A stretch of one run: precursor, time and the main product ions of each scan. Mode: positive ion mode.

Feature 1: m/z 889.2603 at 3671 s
Mz 829.706 Int 999
Mz 830.609 Int 327
Mz 828.787 Int 226
Mz 870.820 Int 219
Mz 871.681 Int 218
Mz 184.016 Int 200
Mz 705.694 Int 125
Mz 801.726 Int 123
Mz 704.583 Int 116
Mz 706.670 Int 102
Mz 843.800 Int 68
Mz 703.650 Int 64
Mz 826.812 Int 63
Mz 506.399 Int 53
Mz 802.713 Int 52
Mz 748.578 Int 47
Mz 282.926 Int 45
Mz 589.246 Int 38
Mz 845.261 Int 38
Mz 604.404 Int 37
Mz 563.397 Int 36
Mz 643.551 Int 36
Mz 640.015 Int 35
Mz 492.506 Int 35
Mz 742.303 Int 33
Mz 807.837 Int 31

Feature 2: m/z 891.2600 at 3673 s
Mz 184.035 Int 999
Mz 831.607 Int 256
Mz 706.435 Int 182
Mz 832.635 Int 135
Mz 873.880 Int 126
Mz 803.508 Int 123
Mz 830.673 Int 121
Mz 845.651 Int 107
Mz 872.810 Int 94
Mz 827.862 Int 94
Mz 809.807 Int 91
Mz 185.026 Int 88
Mz 604.590 Int 71
Mz 846.829 Int 57
Mz 793.120 Int 50
Mz 586.668 Int 49
Mz 683.727 Int 43
Mz 527.393 Int 43
Mz 788.705 Int 34
Mz 822.038 Int 34
Mz 631.662 Int 32
Mz 526.516 Int 31
Mz 810.722 Int 31

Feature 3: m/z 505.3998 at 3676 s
Mz 487.411 Int 999
Mz 283.006 Int 831
Mz 281.022 Int 529
Mz 460.333 Int 517
Mz 417.066 Int 418
Mz 282.059 Int 300
Mz 488.326 Int 299
Mz 447.252 Int 223
Mz 489.123 Int 159
Mz 221.131 Int 150
Mz 416.157 Int 143
Mz 446.467 Int 127
Mz 449.397 Int 119
Mz 445.085 Int 108
Mz 343.108 Int 100
Mz 459.371 Int 95
Mz 407.252 Int 93
Mz 497.167 Int 92
Mz 469.432 Int 85
Mz 403.162 Int 84
Mz 223.121 Int 76
Mz 415.039 Int 74
Mz 405.240 Int 72
Mz 342.144 Int 71
Mz 418.041 Int 69
Mz 283.974 Int 66
Mz 375.391 Int 62
Mz 339.334 Int 62

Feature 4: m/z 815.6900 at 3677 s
Mz 183.991 Int 999
Mz 185.013 Int 166
Mz 797.735 Int 132
Mz 796.750 Int 73
Mz 185.992 Int 45

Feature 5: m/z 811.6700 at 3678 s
Mz 184.055 Int 999
Mz 752.596 Int 834
Mz 751.605 Int 752
Mz 793.720 Int 194
Mz 628.632 Int 107
Mz 627.581 Int 93
Mz 753.628 Int 31

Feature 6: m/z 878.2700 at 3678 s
Mz 829.357 Int 999
Mz 237.123 Int 169
Mz 801.628 Int 149
Mz 860.735 Int 148
Mz 800.705 Int 119
Mz 859.762 Int 101
Mz 736.729 Int 100
Mz 311.216 Int 65
Mz 818.658 Int 60
Mz 819.643 Int 55
Mz 737.762 Int 54
Mz 693.731 Int 53
Mz 669.181 Int 50
Mz 836.473 Int 48
Mz 607.246 Int 43
Mz 355.104 Int 42
Mz 791.669 Int 41
Mz 814.739 Int 38
Mz 184.073 Int 31

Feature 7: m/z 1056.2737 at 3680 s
Mz 355.045 Int 999
Mz 371.042 Int 905
Mz 445.099 Int 739
Mz 429.018 Int 597
Mz 340.961 Int 520
Mz 280.967 Int 332
Mz 266.967 Int 291
Mz 519.075 Int 189
Mz 503.173 Int 146
Mz 251.002 Int 107
Mz 324.968 Int 93
Mz 1037.758 Int 55
Mz 1038.526 Int 43
Mz 446.117 Int 41
Mz 297.238 Int 38
Mz 415.073 Int 38
Mz 356.021 Int 37
Mz 1039.391 Int 36
Mz 248.901 Int 33
Mz 667.196 Int 31

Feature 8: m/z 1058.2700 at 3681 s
Mz 371.086 Int 999
Mz 355.029 Int 902
Mz 356.066 Int 856
Mz 372.162 Int 705
Mz 429.031 Int 659
Mz 373.158 Int 593
Mz 281.008 Int 561
Mz 341.049 Int 463
Mz 445.220 Int 455
Mz 447.153 Int 421
Mz 357.056 Int 391
Mz 266.958 Int 389
Mz 430.174 Int 303
Mz 446.138 Int 290
Mz 431.059 Int 289
Mz 521.173 Int 274
Mz 283.044 Int 241
Mz 250.949 Int 225
Mz 505.161 Int 218
Mz 341.978 Int 210
Mz 282.016 Int 192
Mz 432.452 Int 142
Mz 342.999 Int 137
Mz 268.983 Int 131
Mz 503.136 Int 125
Mz 519.336 Int 125
Mz 669.508 Int 113
Mz 326.908 Int 113

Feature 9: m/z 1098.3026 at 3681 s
Mz 1081.960 Int 999
Mz 1080.954 Int 874
Mz 475.277 Int 429
Mz 686.816 Int 409
Mz 648.562 Int 354
Mz 1089.836 Int 332
Mz 1023.990 Int 311
Mz 1037.057 Int 285
Mz 877.801 Int 260
Mz 1050.244 Int 251
Mz 1038.897 Int 248
Mz 1039.968 Int 246
Mz 1041.157 Int 241
Mz 728.253 Int 234
Mz 657.783 Int 231
Mz 876.209 Int 222
Mz 1021.989 Int 211
Mz 752.487 Int 201
Mz 1022.950 Int 185
Mz 883.920 Int 184
Mz 860.209 Int 174
Mz 999.689 Int 173
Mz 504.277 Int 172
Mz 641.730 Int 166
Mz 1035.968 Int 165
Mz 772.404 Int 155
Mz 436.346 Int 148
Mz 614.718 Int 145

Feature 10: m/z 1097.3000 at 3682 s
Mz 1080.074 Int 999
Mz 835.821 Int 947
Mz 1079.095 Int 535
Mz 953.644 Int 295
Mz 1053.908 Int 249
Mz 1036.842 Int 237
Mz 786.042 Int 220
Mz 979.978 Int 217
Mz 509.445 Int 214
Mz 1035.992 Int 209
Mz 1037.642 Int 202
Mz 1023.836 Int 181
Mz 771.723 Int 178
Mz 1039.820 Int 163
Mz 698.170 Int 163
Mz 807.713 Int 159
Mz 379.200 Int 149
Mz 426.105 Int 144
Mz 1064.906 Int 143
Mz 729.705 Int 139
Mz 808.585 Int 132
Mz 821.192 Int 129
Mz 809.651 Int 123
Mz 1008.959 Int 122
Mz 896.817 Int 122
Mz 774.725 Int 121
Mz 504.229 Int 120
Mz 730.653 Int 118

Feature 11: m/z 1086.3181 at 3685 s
Mz 1037.146 Int 999
Mz 355.022 Int 577
Mz 429.179 Int 351
Mz 1051.278 Int 293
Mz 503.114 Int 252
Mz 281.003 Int 128
Mz 341.046 Int 88
Mz 371.166 Int 87
Mz 577.170 Int 81
Mz 445.167 Int 78
Mz 267.021 Int 72
Mz 1068.087 Int 58
Mz 1019.847 Int 46
Mz 281.995 Int 41
Mz 299.072 Int 34
Mz 1025.940 Int 32
Mz 1021.369 Int 32
Mz 815.489 Int 30

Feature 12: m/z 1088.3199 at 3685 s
Mz 1039.330 Int 999
Mz 355.058 Int 354
Mz 1038.658 Int 340
Mz 1053.373 Int 321
Mz 429.034 Int 248
Mz 357.046 Int 229
Mz 281.087 Int 212
Mz 505.187 Int 203
Mz 503.037 Int 191
Mz 431.103 Int 164
Mz 430.080 Int 155
Mz 504.213 Int 125
Mz 282.138 Int 95
Mz 341.096 Int 88
Mz 356.145 Int 88
Mz 282.978 Int 71
Mz 447.120 Int 66
Mz 1069.921 Int 62
Mz 579.342 Int 49
Mz 342.088 Int 48
Mz 267.079 Int 43
Mz 1040.039 Int 41
Mz 446.032 Int 39
Mz 371.055 Int 38
Mz 1052.747 Int 37
Mz 1023.125 Int 36
Mz 248.897 Int 35
Mz 800.726 Int 34

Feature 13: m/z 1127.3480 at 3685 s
Mz 498.352 Int 999
Mz 861.258 Int 650
Mz 1110.034 Int 636
Mz 429.007 Int 488
Mz 860.311 Int 482
Mz 499.188 Int 415
Mz 788.244 Int 384
Mz 1083.109 Int 367
Mz 840.822 Int 347
Mz 623.265 Int 342
Mz 1110.755 Int 340
Mz 269.075 Int 319
Mz 619.523 Int 314
Mz 624.236 Int 303
Mz 384.971 Int 288
Mz 417.970 Int 282
Mz 835.878 Int 275
Mz 431.374 Int 265
Mz 844.976 Int 257
Mz 1086.161 Int 254
Mz 875.115 Int 251
Mz 251.092 Int 238
Mz 957.987 Int 237
Mz 355.141 Int 231
Mz 281.152 Int 228
Mz 1014.982 Int 218
Mz 400.987 Int 216
Mz 1083.879 Int 207

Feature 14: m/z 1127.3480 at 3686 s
Mz 1108.987 Int 999
Mz 1068.928 Int 765
Mz 1082.576 Int 710
Mz 498.445 Int 659
Mz 788.092 Int 610
Mz 1110.104 Int 603
Mz 1067.835 Int 518
Mz 714.080 Int 486
Mz 1084.093 Int 457
Mz 964.323 Int 377
Mz 869.810 Int 368
Mz 893.748 Int 355
Mz 772.098 Int 329
Mz 739.849 Int 326
Mz 711.936 Int 300
Mz 1097.451 Int 273
Mz 770.930 Int 250
Mz 401.089 Int 246
Mz 969.041 Int 242
Mz 816.494 Int 235
Mz 1040.012 Int 227
Mz 813.463 Int 225
Mz 702.233 Int 225
Mz 1023.130 Int 222
Mz 512.447 Int 213
Mz 868.831 Int 211
Mz 1083.340 Int 209
Mz 932.973 Int 209

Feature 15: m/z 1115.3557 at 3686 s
Mz 355.013 Int 999
Mz 1039.293 Int 735
Mz 356.000 Int 647
Mz 505.118 Int 460
Mz 430.069 Int 450
Mz 429.133 Int 442
Mz 357.051 Int 432
Mz 1053.274 Int 415
Mz 503.144 Int 379
Mz 431.076 Int 323
Mz 281.043 Int 309
Mz 340.953 Int 276
Mz 504.173 Int 242
Mz 445.130 Int 208
Mz 371.076 Int 203
Mz 283.059 Int 187
Mz 282.066 Int 143
Mz 266.906 Int 128
Mz 341.986 Int 126
Mz 1037.840 Int 83
Mz 447.038 Int 83
Mz 446.252 Int 80
Mz 1097.961 Int 77
Mz 372.105 Int 74
Mz 342.958 Int 64
Mz 577.100 Int 63
Mz 579.235 Int 62
Mz 578.236 Int 57

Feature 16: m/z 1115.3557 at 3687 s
Mz 354.995 Int 999
Mz 356.011 Int 699
Mz 429.079 Int 673
Mz 1038.259 Int 615
Mz 504.105 Int 537
Mz 430.107 Int 516
Mz 503.142 Int 476
Mz 281.014 Int 418
Mz 1052.310 Int 401
Mz 340.979 Int 303
Mz 578.128 Int 148
Mz 281.959 Int 147
Mz 445.145 Int 145
Mz 577.070 Int 145
Mz 371.049 Int 140
Mz 266.904 Int 135
Mz 446.191 Int 112
Mz 341.884 Int 109
Mz 372.166 Int 80
Mz 1022.202 Int 73
Mz 324.933 Int 72
Mz 1051.421 Int 69
Mz 1036.818 Int 69
Mz 800.000 Int 68
Mz 325.781 Int 51
Mz 519.985 Int 49
Mz 667.122 Int 48
Mz 519.257 Int 45

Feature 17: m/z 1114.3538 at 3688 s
Mz 355.053 Int 999
Mz 429.013 Int 729
Mz 503.002 Int 494
Mz 1037.192 Int 437
Mz 280.959 Int 305
Mz 340.992 Int 203
Mz 371.057 Int 199
Mz 445.052 Int 194
Mz 1051.317 Int 159
Mz 577.081 Int 144
Mz 266.950 Int 106
Mz 324.942 Int 88
Mz 519.136 Int 76
Mz 1012.720 Int 49
Mz 1036.199 Int 48
Mz 251.003 Int 39
Mz 1054.513 Int 31

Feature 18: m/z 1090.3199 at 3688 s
Mz 1041.128 Int 999
Mz 357.097 Int 218
Mz 1055.487 Int 210
Mz 431.088 Int 142
Mz 355.079 Int 122
Mz 505.145 Int 116
Mz 356.082 Int 103
Mz 504.120 Int 74
Mz 429.079 Int 69
Mz 430.118 Int 68
Mz 1054.867 Int 62
Mz 432.134 Int 59
Mz 503.053 Int 55
Mz 1039.787 Int 53
Mz 283.000 Int 45
Mz 358.075 Int 45
Mz 506.162 Int 41
Mz 343.104 Int 38
Mz 1041.768 Int 37
Mz 267.025 Int 34
Mz 282.038 Int 33
Mz 341.974 Int 32
Mz 507.123 Int 31
Mz 281.092 Int 30
Mz 1025.173 Int 30

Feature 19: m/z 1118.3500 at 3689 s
Mz 1041.330 Int 999
Mz 355.049 Int 775
Mz 357.033 Int 761
Mz 1055.286 Int 452
Mz 356.106 Int 349
Mz 614.790 Int 320
Mz 431.267 Int 309
Mz 281.116 Int 266
Mz 429.226 Int 265
Mz 343.161 Int 251
Mz 342.007 Int 233
Mz 448.136 Int 231
Mz 506.378 Int 221
Mz 794.933 Int 213
Mz 267.036 Int 213
Mz 956.883 Int 208
Mz 632.695 Int 205
Mz 446.334 Int 201
Mz 433.101 Int 184
Mz 283.050 Int 183
Mz 369.073 Int 165
Mz 358.093 Int 161
Mz 264.710 Int 147
Mz 371.112 Int 143
Mz 504.156 Int 143
Mz 359.064 Int 124
Mz 341.108 Int 121
Mz 374.177 Int 115

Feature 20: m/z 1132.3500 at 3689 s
Mz 1115.002 Int 999
Mz 628.850 Int 672
Mz 1113.919 Int 563
Mz 1062.105 Int 433
Mz 1033.085 Int 392
Mz 777.418 Int 359
Mz 967.297 Int 340
Mz 1092.910 Int 335
Mz 988.910 Int 324
Mz 849.230 Int 317
Mz 478.511 Int 267
Mz 855.082 Int 249
Mz 689.912 Int 239
Mz 1051.311 Int 238
Mz 1086.887 Int 234
Mz 761.196 Int 216
Mz 583.432 Int 212
Mz 1072.228 Int 207
Mz 727.968 Int 204
Mz 238.230 Int 202
Mz 767.902 Int 195
Mz 929.811 Int 191
Mz 415.027 Int 188
Mz 592.785 Int 160
Mz 311.090 Int 160
Mz 759.785 Int 156
Mz 780.896 Int 155
Mz 787.425 Int 153

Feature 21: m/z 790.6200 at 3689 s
Mz 184.073 Int 999
Mz 185.077 Int 241
Mz 186.078 Int 105
Mz 125.000 Int 32

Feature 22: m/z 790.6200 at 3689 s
Mz 605.539 Int 999
Mz 183.974 Int 783
Mz 184.991 Int 232
Mz 185.939 Int 103
Mz 649.489 Int 81
Mz 772.731 Int 79
Mz 747.596 Int 52

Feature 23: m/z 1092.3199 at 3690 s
Mz 740.660 Int 999
Mz 682.570 Int 997
Mz 265.792 Int 914
Mz 781.085 Int 848
Mz 196.868 Int 835
Mz 573.506 Int 800
Mz 120.848 Int 798
Mz 581.158 Int 795
Mz 628.963 Int 793
Mz 927.076 Int 790
Mz 215.898 Int 779
Mz 410.262 Int 776
Mz 127.157 Int 772
Mz 302.835 Int 768
Mz 354.238 Int 762
Mz 125.020 Int 758
Mz 453.258 Int 757
Mz 711.470 Int 754
Mz 563.369 Int 747
Mz 731.130 Int 735
Mz 482.716 Int 699
Mz 485.904 Int 657
Mz 485.934 Int 653

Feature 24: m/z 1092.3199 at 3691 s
Mz 1092.331 Int 999
Mz 1043.358 Int 46
Mz 1057.391 Int 17
Mz 357.069 Int 16
Mz 1042.717 Int 13
Mz 505.178 Int 10
Mz 355.076 Int 10
Mz 358.038 Int 8
Mz 431.074 Int 7
Mz 356.074 Int 5
Mz 506.204 Int 5
Mz 282.976 Int 5

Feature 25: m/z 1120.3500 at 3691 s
Mz 1043.247 Int 999
Mz 633.705 Int 974
Mz 357.086 Int 789
Mz 358.067 Int 623
Mz 1057.347 Int 623
Mz 505.182 Int 538
Mz 615.630 Int 529
Mz 957.834 Int 517
Mz 356.114 Int 465
Mz 431.007 Int 418
Mz 616.724 Int 339
Mz 506.366 Int 329
Mz 359.129 Int 326
Mz 847.190 Int 295
Mz 634.653 Int 290
Mz 343.023 Int 285
Mz 283.129 Int 281
Mz 281.222 Int 281
Mz 617.804 Int 274
Mz 433.402 Int 253
Mz 432.131 Int 243
Mz 504.228 Int 228
Mz 507.202 Int 223
Mz 1101.990 Int 190
Mz 795.869 Int 184
Mz 282.052 Int 174
Mz 429.226 Int 172
Mz 1060.169 Int 172

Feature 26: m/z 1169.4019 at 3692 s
Mz 861.226 Int 999
Mz 771.147 Int 700
Mz 835.564 Int 672
Mz 1153.287 Int 522
Mz 1126.891 Int 400
Mz 887.873 Int 395
Mz 523.366 Int 383
Mz 935.267 Int 380
Mz 1151.931 Int 371
Mz 1071.859 Int 355
Mz 1108.620 Int 354
Mz 1048.947 Int 351
Mz 830.566 Int 335
Mz 1135.411 Int 335
Mz 591.228 Int 316
Mz 811.677 Int 315
Mz 847.003 Int 287
Mz 346.126 Int 260
Mz 782.860 Int 246
Mz 1112.208 Int 244
Mz 821.598 Int 240
Mz 594.464 Int 232
Mz 856.073 Int 231
Mz 869.878 Int 231
Mz 519.270 Int 226
Mz 658.830 Int 217
Mz 1154.087 Int 211
Mz 942.132 Int 207

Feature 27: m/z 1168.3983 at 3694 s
Mz 1151.540 Int 999
Mz 1109.023 Int 949
Mz 1096.875 Int 854
Mz 993.913 Int 699
Mz 1150.022 Int 664
Mz 661.802 Int 576
Mz 1002.497 Int 548
Mz 695.113 Int 539
Mz 1122.494 Int 470
Mz 859.555 Int 426
Mz 778.639 Int 421
Mz 558.291 Int 380
Mz 851.959 Int 378
Mz 939.817 Int 376
Mz 1014.324 Int 353
Mz 1124.224 Int 352
Mz 774.789 Int 352
Mz 1035.961 Int 346
Mz 624.765 Int 332
Mz 970.418 Int 332
Mz 1066.163 Int 314
Mz 541.274 Int 306
Mz 1080.957 Int 304
Mz 775.665 Int 300
Mz 1005.994 Int 286
Mz 1052.724 Int 276
Mz 1040.967 Int 263
Mz 684.692 Int 257

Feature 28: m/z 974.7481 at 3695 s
Mz 956.875 Int 999
Mz 632.758 Int 292
Mz 929.874 Int 123
Mz 911.935 Int 59
Mz 838.730 Int 44
Mz 939.777 Int 41
Mz 893.920 Int 38
Mz 650.726 Int 36
Mz 915.825 Int 36
Mz 957.742 Int 32

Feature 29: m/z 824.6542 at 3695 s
Mz 683.618 Int 999
Mz 183.984 Int 463
Mz 765.562 Int 104
Mz 764.566 Int 80
Mz 684.244 Int 47

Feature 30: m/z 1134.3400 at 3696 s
Mz 1117.106 Int 999
Mz 647.789 Int 853
Mz 652.783 Int 596
Mz 629.752 Int 567
Mz 972.069 Int 531
Mz 648.700 Int 519
Mz 855.827 Int 433
Mz 628.690 Int 389
Mz 1116.040 Int 383
Mz 1052.935 Int 346
Mz 877.388 Int 344
Mz 1088.848 Int 319
Mz 1099.401 Int 319
Mz 972.804 Int 313
Mz 769.635 Int 308
Mz 651.823 Int 307
Mz 1075.161 Int 286
Mz 1060.049 Int 277
Mz 1073.751 Int 272
Mz 1071.871 Int 258
Mz 1074.372 Int 251
Mz 712.998 Int 250
Mz 526.226 Int 209
Mz 403.113 Int 201
Mz 999.060 Int 192
Mz 695.623 Int 192
Mz 829.224 Int 191
Mz 810.474 Int 174

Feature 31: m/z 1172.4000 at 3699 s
Mz 863.140 Int 999
Mz 773.191 Int 801
Mz 857.305 Int 766
Mz 1141.386 Int 532
Mz 413.106 Int 495
Mz 1154.160 Int 487
Mz 491.241 Int 482
Mz 454.380 Int 464
Mz 1002.085 Int 460
Mz 568.112 Int 439
Mz 401.384 Int 424
Mz 1109.868 Int 419
Mz 903.358 Int 398
Mz 607.563 Int 363
Mz 935.363 Int 360
Mz 863.811 Int 352
Mz 563.154 Int 345
Mz 535.156 Int 344
Mz 1077.301 Int 339
Mz 829.506 Int 325
Mz 807.018 Int 313
Mz 874.817 Int 268
Mz 628.554 Int 263
Mz 666.434 Int 259
Mz 697.206 Int 255
Mz 873.905 Int 254
Mz 1098.335 Int 251
Mz 521.279 Int 242

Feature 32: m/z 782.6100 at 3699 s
Mz 641.663 Int 999
Mz 392.322 Int 779
Mz 601.688 Int 310
Mz 391.387 Int 297
Mz 723.566 Int 282
Mz 764.679 Int 202
Mz 364.281 Int 144
Mz 264.259 Int 140
Mz 420.350 Int 133
Mz 602.674 Int 128
Mz 393.316 Int 113
Mz 184.018 Int 111
Mz 265.253 Int 105
Mz 390.319 Int 103
Mz 619.700 Int 97
Mz 419.385 Int 83
Mz 446.439 Int 75
Mz 421.349 Int 68
Mz 600.730 Int 61
Mz 722.649 Int 51
Mz 603.686 Int 46
Mz 363.329 Int 39
Mz 422.334 Int 37
Mz 599.580 Int 36
Mz 620.686 Int 35
Mz 394.332 Int 33

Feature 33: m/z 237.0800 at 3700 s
Mz 195.036 Int 999
Mz 116.968 Int 526
Mz 237.081 Int 296
Mz 134.979 Int 76

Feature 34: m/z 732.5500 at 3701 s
Mz 183.992 Int 999
Mz 591.571 Int 879
Mz 393.285 Int 117
Mz 714.636 Int 88
Mz 394.289 Int 73
Mz 365.310 Int 71
Mz 392.303 Int 63
Mz 364.257 Int 60
Mz 366.324 Int 41

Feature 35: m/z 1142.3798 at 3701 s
Mz 1124.969 Int 999
Mz 1126.099 Int 769
Mz 934.248 Int 490
Mz 248.847 Int 380
Mz 1098.583 Int 321
Mz 1099.916 Int 299
Mz 935.924 Int 285
Mz 1083.287 Int 251
Mz 1079.523 Int 235
Mz 421.509 Int 221
Mz 519.375 Int 215
Mz 504.341 Int 189
Mz 1084.512 Int 182
Mz 825.289 Int 176
Mz 1013.141 Int 165
Mz 834.039 Int 159
Mz 799.507 Int 146
Mz 957.998 Int 145
Mz 329.355 Int 140
Mz 819.899 Int 139
Mz 773.943 Int 136
Mz 1106.981 Int 134
Mz 940.617 Int 128
Mz 1080.537 Int 118
Mz 559.437 Int 116
Mz 961.120 Int 112
Mz 890.991 Int 101
Mz 1126.937 Int 100

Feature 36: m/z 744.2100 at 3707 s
Mz 184.073 Int 999
Mz 299.062 Int 586
Mz 281.051 Int 507
Mz 415.037 Int 386
Mz 359.029 Int 374
Mz 355.070 Int 322
Mz 149.045 Int 280
Mz 341.018 Int 261
Mz 221.084 Int 233
Mz 429.089 Int 193
Mz 367.321 Int 164
Mz 603.534 Int 156
Mz 225.043 Int 134
Mz 239.095 Int 118
Mz 339.290 Int 100
Mz 503.107 Int 86
Mz 353.305 Int 73
Mz 344.977 Int 67
Mz 381.336 Int 64
Mz 167.055 Int 64
Mz 285.010 Int 44
Mz 475.003 Int 38
Mz 684.503 Int 33
Mz 295.103 Int 33

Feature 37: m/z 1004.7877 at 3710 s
Mz 986.752 Int 999
Mz 723.625 Int 394
Mz 437.305 Int 323
Mz 987.587 Int 268
Mz 813.920 Int 199
Mz 969.757 Int 162
Mz 946.998 Int 150
Mz 945.705 Int 146
Mz 941.359 Int 135
Mz 941.997 Int 131
Mz 402.317 Int 130
Mz 725.640 Int 123
Mz 928.981 Int 112
Mz 942.730 Int 93
Mz 265.197 Int 91
Mz 906.042 Int 90
Mz 800.833 Int 88
Mz 875.908 Int 87
Mz 947.785 Int 87
Mz 731.181 Int 85
Mz 794.930 Int 84
Mz 729.633 Int 83
Mz 914.866 Int 82
Mz 585.623 Int 82
Mz 749.741 Int 79
Mz 428.390 Int 79
Mz 821.848 Int 78
Mz 430.310 Int 76

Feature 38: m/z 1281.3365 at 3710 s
Mz 355.119 Int 999
Mz 565.134 Int 907
Mz 639.182 Int 767
Mz 563.223 Int 709
Mz 429.135 Int 632
Mz 713.246 Int 629
Mz 1247.261 Int 628
Mz 341.045 Int 571
Mz 505.226 Int 532
Mz 564.411 Int 507
Mz 503.048 Int 498
Mz 445.148 Int 474
Mz 356.134 Int 453
Mz 803.218 Int 385
Mz 371.334 Int 338
Mz 637.216 Int 336
Mz 400.944 Int 309
Mz 342.071 Int 269
Mz 1222.761 Int 263
Mz 416.054 Int 254
Mz 711.161 Int 251
Mz 1025.223 Int 240
Mz 908.811 Int 232
Mz 477.136 Int 227
Mz 1231.283 Int 225
Mz 403.088 Int 222
Mz 281.211 Int 218
Mz 907.059 Int 214

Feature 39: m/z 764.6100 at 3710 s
Mz 184.073 Int 999
Mz 185.077 Int 253
Mz 186.078 Int 107
Mz 294.316 Int 70
Mz 125.000 Int 33

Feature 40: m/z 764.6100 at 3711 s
Mz 184.017 Int 999
Mz 185.007 Int 266
Mz 623.583 Int 147
Mz 185.987 Int 90
Mz 640.668 Int 36

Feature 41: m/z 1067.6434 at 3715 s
Mz 899.457 Int 999
Mz 843.394 Int 995
Mz 955.519 Int 868
Mz 787.331 Int 210
Mz 1011.580 Int 124

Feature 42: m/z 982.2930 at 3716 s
Mz 433.241 Int 999
Mz 371.061 Int 279
Mz 445.168 Int 239
Mz 429.095 Int 233
Mz 355.113 Int 232
Mz 340.991 Int 228
Mz 430.130 Int 217
Mz 356.121 Int 215
Mz 341.953 Int 147
Mz 372.095 Int 146
Mz 281.104 Int 131
Mz 965.120 Int 128
Mz 966.072 Int 128
Mz 503.215 Int 112
Mz 446.161 Int 111
Mz 504.192 Int 105
Mz 266.982 Int 105
Mz 313.229 Int 101
Mz 836.794 Int 80
Mz 520.228 Int 75
Mz 281.973 Int 63
Mz 519.204 Int 61
Mz 924.711 Int 59
Mz 415.170 Int 58
Mz 563.210 Int 54
Mz 431.048 Int 52
Mz 631.280 Int 43
Mz 671.523 Int 39

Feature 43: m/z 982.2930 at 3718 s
Mz 355.054 Int 999
Mz 371.167 Int 982
Mz 445.126 Int 896
Mz 429.093 Int 698
Mz 341.037 Int 488
Mz 836.846 Int 454
Mz 281.046 Int 440
Mz 835.766 Int 390
Mz 519.264 Int 267
Mz 963.906 Int 212
Mz 266.996 Int 184
Mz 964.954 Int 181
Mz 503.269 Int 179
Mz 430.093 Int 143
Mz 504.266 Int 112
Mz 431.086 Int 100
Mz 343.107 Int 88
Mz 250.992 Int 75
Mz 356.061 Int 69
Mz 445.949 Int 66
Mz 415.119 Int 66
Mz 342.015 Int 65
Mz 325.121 Int 65
Mz 282.016 Int 65
Mz 937.138 Int 62
Mz 922.674 Int 58
Mz 505.123 Int 57
Mz 283.240 Int 54

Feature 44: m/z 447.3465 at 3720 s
Mz 289.101 Int 999
Mz 141.075 Int 721
Mz 307.147 Int 351
Mz 99.110 Int 145
Mz 148.996 Int 47
Mz 431.110 Int 43

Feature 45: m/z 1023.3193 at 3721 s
Mz 1004.950 Int 999
Mz 1006.049 Int 941
Mz 835.807 Int 779
Mz 1006.927 Int 687
Mz 840.700 Int 655
Mz 963.768 Int 650
Mz 962.971 Int 558
Mz 985.490 Int 523
Mz 919.778 Int 461
Mz 978.973 Int 425
Mz 891.822 Int 367
Mz 894.760 Int 352
Mz 941.880 Int 350
Mz 544.394 Int 310
Mz 923.137 Int 297
Mz 771.894 Int 259
Mz 734.466 Int 248
Mz 429.694 Int 244
Mz 673.652 Int 230
Mz 342.383 Int 215
Mz 313.391 Int 210
Mz 475.727 Int 205
Mz 630.572 Int 183
Mz 938.904 Int 182
Mz 884.867 Int 181
Mz 988.023 Int 180
Mz 847.828 Int 176
Mz 700.150 Int 172

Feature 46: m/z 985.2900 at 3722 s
Mz 433.216 Int 999
Mz 968.022 Int 538
Mz 967.058 Int 498
Mz 355.087 Int 463
Mz 357.167 Int 408
Mz 434.339 Int 390
Mz 356.117 Int 345
Mz 371.175 Int 342
Mz 446.091 Int 301
Mz 341.066 Int 275
Mz 925.815 Int 275
Mz 429.257 Int 269
Mz 448.145 Int 266
Mz 447.273 Int 236
Mz 924.913 Int 235
Mz 445.190 Int 231
Mz 281.137 Int 221
Mz 503.997 Int 221
Mz 703.702 Int 211
Mz 941.551 Int 197
Mz 373.171 Int 195
Mz 358.053 Int 191
Mz 372.222 Int 188
Mz 430.180 Int 183
Mz 374.150 Int 161
Mz 268.015 Int 160
Mz 342.042 Int 153
Mz 948.997 Int 149

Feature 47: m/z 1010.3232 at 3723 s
Mz 433.233 Int 999
Mz 434.236 Int 222
Mz 313.273 Int 101
Mz 415.222 Int 81
Mz 577.516 Int 68
Mz 578.520 Int 45
Mz 120.966 Int 42
Mz 459.245 Int 41
Mz 195.003 Int 35
Mz 599.497 Int 33

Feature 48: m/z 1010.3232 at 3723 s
Mz 433.222 Int 999
Mz 434.178 Int 182
Mz 991.761 Int 107
Mz 459.216 Int 89
Mz 992.747 Int 60
Mz 415.171 Int 57
Mz 313.198 Int 48
Mz 461.319 Int 45
Mz 697.479 Int 35

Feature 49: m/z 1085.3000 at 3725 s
Mz 355.144 Int 999
Mz 371.153 Int 851
Mz 341.052 Int 814
Mz 445.107 Int 778
Mz 429.107 Int 651
Mz 372.147 Int 634
Mz 1067.067 Int 572
Mz 430.097 Int 468
Mz 267.056 Int 432
Mz 280.999 Int 432
Mz 446.187 Int 423
Mz 1025.332 Int 413
Mz 356.103 Int 384
Mz 504.103 Int 339
Mz 324.988 Int 307
Mz 1067.976 Int 307
Mz 747.669 Int 303
Mz 503.191 Int 286
Mz 577.578 Int 265
Mz 459.313 Int 261
Mz 461.342 Int 237
Mz 605.644 Int 234
Mz 649.507 Int 225
Mz 433.259 Int 218
Mz 339.225 Int 218
Mz 997.013 Int 215
Mz 1021.975 Int 211
Mz 603.634 Int 209

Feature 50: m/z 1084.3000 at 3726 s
Mz 355.031 Int 999
Mz 445.137 Int 967
Mz 371.202 Int 964
Mz 281.056 Int 623
Mz 429.144 Int 485
Mz 341.045 Int 363
Mz 628.550 Int 326
Mz 266.908 Int 297
Mz 1065.950 Int 296
Mz 600.631 Int 197
Mz 519.208 Int 177
Mz 1024.125 Int 164
Mz 250.992 Int 142
Mz 503.189 Int 141
Mz 1067.098 Int 119
Mz 637.362 Int 92
Mz 325.015 Int 88
Mz 599.488 Int 87
Mz 223.210 Int 82
Mz 940.378 Int 77
Mz 895.790 Int 75
Mz 811.698 Int 69
Mz 1027.805 Int 65
Mz 249.007 Int 62
Mz 964.141 Int 58
Mz 996.620 Int 56
Mz 648.643 Int 55
Mz 533.561 Int 54

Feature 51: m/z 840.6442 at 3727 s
Mz 655.620 Int 999
Mz 184.021 Int 567
Mz 780.663 Int 126
Mz 781.707 Int 38
Mz 822.737 Int 34

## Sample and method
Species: Mus musculus
Instrument: LTQ Orbitrap Velos
Study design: Mouse lungs were collected after infection with wild-type H7N9 influenza virus, mutant H7N9 viruses or mock inoculum. Lipidomics was measured at 1, 2, 4 and 7 days post infection to follow the host lipid response over time.
Method: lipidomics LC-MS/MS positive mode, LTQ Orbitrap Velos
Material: lung
Time: 7 days
Project: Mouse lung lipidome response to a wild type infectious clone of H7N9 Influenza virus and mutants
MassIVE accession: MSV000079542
